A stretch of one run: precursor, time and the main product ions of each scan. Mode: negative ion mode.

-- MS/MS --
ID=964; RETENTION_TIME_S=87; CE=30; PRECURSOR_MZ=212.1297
Product m/z  Int.
92.0493      33
134.0271     6
136.0426     18
141.0003     29
146.0964     47
148.1121     100
156.0114     23

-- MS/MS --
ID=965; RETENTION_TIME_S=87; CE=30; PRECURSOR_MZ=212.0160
Product m/z  Int.
92.0493      27
134.0270     6
136.0427     21
141.0005     27
146.0966     42
148.1122     100
156.0116     20
212.0127     7

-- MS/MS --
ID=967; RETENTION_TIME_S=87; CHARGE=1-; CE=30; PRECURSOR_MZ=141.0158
Product m/z  Int.
112.6315     64
141.0189     100

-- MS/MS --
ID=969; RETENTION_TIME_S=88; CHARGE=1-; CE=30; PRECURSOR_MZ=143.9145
Product m/z  Int.
99.9246      100
143.9150     16

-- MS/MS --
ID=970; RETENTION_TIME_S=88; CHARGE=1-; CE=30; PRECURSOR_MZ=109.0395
Product m/z  Int.
82.0286      26
90.1035      11
102.1167     12
109.0395     100

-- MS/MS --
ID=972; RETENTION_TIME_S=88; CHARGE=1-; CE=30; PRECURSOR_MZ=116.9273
Product m/z  Int.
90.0085      1
99.9245      23
116.9272     100

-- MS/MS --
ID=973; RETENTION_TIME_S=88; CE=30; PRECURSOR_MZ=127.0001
Product m/z  Int.
96.4789      100
100.3470     96
124.6284     91

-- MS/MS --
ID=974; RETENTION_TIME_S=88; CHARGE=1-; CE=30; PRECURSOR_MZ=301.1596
Product m/z  Int.
187.9237     1
215.7920     3
234.1590     1
286.1382     1
301.1600     100

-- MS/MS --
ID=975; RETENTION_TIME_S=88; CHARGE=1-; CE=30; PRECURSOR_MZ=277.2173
Product m/z  Int.
116.9278     2
127.0004     2
220.7447     1
220.7667     2
233.2283     1
256.8698     2
277.2174     100

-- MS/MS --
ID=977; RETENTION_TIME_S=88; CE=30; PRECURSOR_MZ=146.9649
Product m/z  Int.
91.0160      80
138.8152     100

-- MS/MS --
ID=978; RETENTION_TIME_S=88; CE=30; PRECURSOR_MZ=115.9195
Product m/z  Int.
89.0134      62
99.9249      15
115.9197     100

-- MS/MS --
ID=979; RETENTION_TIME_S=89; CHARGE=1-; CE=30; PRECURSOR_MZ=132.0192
Product m/z  Int.
77.0133      100
88.7284      23
90.6792      24
91.0289      45

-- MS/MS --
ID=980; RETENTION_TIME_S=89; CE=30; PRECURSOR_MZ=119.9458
Product m/z  Int.
119.0483     6
119.9228     7
120.0192     11
120.0558     100

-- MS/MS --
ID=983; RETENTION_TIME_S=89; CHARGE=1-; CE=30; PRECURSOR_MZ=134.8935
Product m/z  Int.
99.9242      1
134.8935     100

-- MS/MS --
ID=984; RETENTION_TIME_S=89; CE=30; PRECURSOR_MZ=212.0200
Product m/z  Int.
92.0494      30
136.0426     22
141.0005     28
146.0965     44
148.1121     100
156.0117     18

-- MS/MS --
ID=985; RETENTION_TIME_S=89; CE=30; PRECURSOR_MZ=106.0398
Product m/z  Int.
78.9736      2
82.9307      2
84.8973      2
85.1196      2
85.8992      2
99.9240      2
99.9320      2
106.0398     100

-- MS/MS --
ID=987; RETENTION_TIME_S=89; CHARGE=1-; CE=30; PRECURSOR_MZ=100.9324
Product m/z  Int.
70.4839      1
100.9323     100

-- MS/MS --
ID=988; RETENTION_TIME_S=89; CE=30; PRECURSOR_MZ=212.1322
Product m/z  Int.
92.0493      31
134.0270     6
136.0428     19
141.0004     28
146.0966     46
148.1122     100
156.0116     20

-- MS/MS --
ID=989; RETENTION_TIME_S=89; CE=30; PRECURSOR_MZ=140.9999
Product m/z  Int.
76.9948      67
89.0919      71
105.0559     68
114.0087     100
117.8588     75

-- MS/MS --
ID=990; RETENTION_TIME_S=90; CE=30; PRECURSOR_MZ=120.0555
Product m/z  Int.
119.9228     9
120.0192     14
120.0555     100

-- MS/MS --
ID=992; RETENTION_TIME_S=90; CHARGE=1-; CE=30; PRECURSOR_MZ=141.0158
Product m/z  Int.
72.0219      22
80.6026      20
141.0195     100

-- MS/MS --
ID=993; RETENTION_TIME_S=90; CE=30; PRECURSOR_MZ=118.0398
Product m/z  Int.
91.0292      63
100.9249     70
118.0399     100

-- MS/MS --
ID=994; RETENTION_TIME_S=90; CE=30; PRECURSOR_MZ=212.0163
Product m/z  Int.
92.0493      27
136.0426     22
141.0004     31
146.0964     42
148.1121     100
156.0114     19

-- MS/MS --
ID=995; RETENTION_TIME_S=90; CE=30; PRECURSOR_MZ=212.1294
Product m/z  Int.
92.0493      32
136.0426     22
141.0004     36
146.0965     48
148.1122     100
156.0115     19

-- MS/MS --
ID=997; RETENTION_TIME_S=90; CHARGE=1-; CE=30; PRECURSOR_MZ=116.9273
Product m/z  Int.
90.0085      2
99.9245      26
116.9272     100

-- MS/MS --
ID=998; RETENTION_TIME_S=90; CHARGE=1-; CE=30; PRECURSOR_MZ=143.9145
Product m/z  Int.
74.9440      3
99.9246      100
143.9147     7

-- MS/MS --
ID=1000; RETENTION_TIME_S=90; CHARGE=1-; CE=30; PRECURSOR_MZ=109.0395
Product m/z  Int.
82.0284      49
87.1355      12
109.0395     100

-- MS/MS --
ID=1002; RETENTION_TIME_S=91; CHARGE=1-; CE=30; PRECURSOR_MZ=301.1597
Product m/z  Int.
138.0316     1
218.7800     1
301.1598     100

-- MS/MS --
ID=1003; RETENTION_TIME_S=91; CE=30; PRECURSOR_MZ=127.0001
Product m/z  Int.
77.8213      100

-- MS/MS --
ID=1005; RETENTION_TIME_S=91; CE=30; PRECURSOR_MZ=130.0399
Product m/z  Int.
75.0580      15
89.0132      54
100.0382     12
130.0399     100

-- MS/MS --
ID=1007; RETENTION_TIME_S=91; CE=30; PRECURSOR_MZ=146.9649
Product m/z  Int.
71.7271      93
87.2600      100

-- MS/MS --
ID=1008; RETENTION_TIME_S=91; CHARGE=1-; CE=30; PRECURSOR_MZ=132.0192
Product m/z  Int.
77.0132      100
91.0288      38
94.8730      27

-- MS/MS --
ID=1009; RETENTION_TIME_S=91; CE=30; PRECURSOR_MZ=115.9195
Product m/z  Int.
89.0134      54
99.9249      10
115.9194     100

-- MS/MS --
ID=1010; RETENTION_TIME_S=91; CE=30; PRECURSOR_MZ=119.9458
Product m/z  Int.
96.0691      100

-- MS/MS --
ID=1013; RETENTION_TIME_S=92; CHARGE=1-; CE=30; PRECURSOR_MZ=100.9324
Product m/z  Int.
70.6914      1
100.9323     100

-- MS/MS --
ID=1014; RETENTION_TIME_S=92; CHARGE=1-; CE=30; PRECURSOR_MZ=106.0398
Product m/z  Int.
70.4916      3
79.0224      3
79.0282      4
79.4244      3
91.6715      3
106.0398     100

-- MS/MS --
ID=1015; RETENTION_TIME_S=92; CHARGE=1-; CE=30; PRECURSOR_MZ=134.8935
Product m/z  Int.
99.9245      3
134.8936     100

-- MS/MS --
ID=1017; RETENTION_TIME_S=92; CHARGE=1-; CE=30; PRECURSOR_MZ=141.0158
Product m/z  Int.
89.0787      26
89.9570      27
141.0191     100

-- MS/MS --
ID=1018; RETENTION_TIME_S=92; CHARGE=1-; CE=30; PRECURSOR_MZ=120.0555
Product m/z  Int.
80.9933      5
120.0555     100

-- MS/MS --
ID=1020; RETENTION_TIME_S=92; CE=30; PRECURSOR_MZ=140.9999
Product m/z  Int.
114.0089     100

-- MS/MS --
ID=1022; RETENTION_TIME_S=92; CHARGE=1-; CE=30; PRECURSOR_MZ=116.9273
Product m/z  Int.
90.0085      2
99.9245      24
116.9272     100

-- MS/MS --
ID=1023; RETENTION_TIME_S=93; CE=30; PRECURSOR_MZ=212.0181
Product m/z  Int.
92.0493      28
136.0427     24
141.0004     30
146.0965     48
148.1122     100
156.0114     23

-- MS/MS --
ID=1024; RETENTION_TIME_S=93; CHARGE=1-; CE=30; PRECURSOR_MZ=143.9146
Product m/z  Int.
83.9734      3
99.9245      100
143.9147     7

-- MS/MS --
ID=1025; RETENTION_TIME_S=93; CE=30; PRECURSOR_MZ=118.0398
Product m/z  Int.
87.9448      11
91.0288      63
100.9247     48
118.0400     100

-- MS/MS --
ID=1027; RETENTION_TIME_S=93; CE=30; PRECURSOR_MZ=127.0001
Product m/z  Int.
100.6792     93
125.4354     100

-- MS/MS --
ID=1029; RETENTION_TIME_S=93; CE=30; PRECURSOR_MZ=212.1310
Product m/z  Int.
92.0494      28
136.0427     21
141.0005     30
146.0965     46
148.1122     100
156.0115     20

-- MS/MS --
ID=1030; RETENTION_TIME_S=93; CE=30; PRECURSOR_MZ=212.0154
Product m/z  Int.
92.0493      31
134.0268     6
136.0425     21
141.0005     32
146.0966     43
148.1122     100
156.0114     22

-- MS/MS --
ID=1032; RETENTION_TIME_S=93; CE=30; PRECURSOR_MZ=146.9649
Product m/z  Int.
84.9327      71
113.0293     74
124.0112     100

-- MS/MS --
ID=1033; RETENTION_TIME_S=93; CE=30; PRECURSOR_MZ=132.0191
Product m/z  Int.
77.0132      100
91.0287      41

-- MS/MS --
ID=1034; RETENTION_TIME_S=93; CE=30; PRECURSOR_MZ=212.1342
Product m/z  Int.
92.0493      31
134.0270     5
136.0426     20
141.0005     30
146.0965     44
148.1122     100
156.0115     21

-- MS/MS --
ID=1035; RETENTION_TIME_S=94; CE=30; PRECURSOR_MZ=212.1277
Product m/z  Int.
92.0493      28
136.0427     24
141.0004     31
146.0965     51
148.1121     100
156.0113     21

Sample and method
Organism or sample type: Homo sapiens
Mass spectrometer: Thermo Q Exactive HF hybrid Orbitrap
Preparation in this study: Cells extracted with methanol/MTBE; reversed-phase CSH C18 UHPLC with Q Exactive HF Orbitrap, positive and negative ESI; MS-DIAL processing.
Material: iPSC-derived cardiomyocytes
Mass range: lowmz
Genotype: wild type
Time: 12 days
Method: reversed phase C18, negative mode
Treatment: fatty acid supplementation
Project: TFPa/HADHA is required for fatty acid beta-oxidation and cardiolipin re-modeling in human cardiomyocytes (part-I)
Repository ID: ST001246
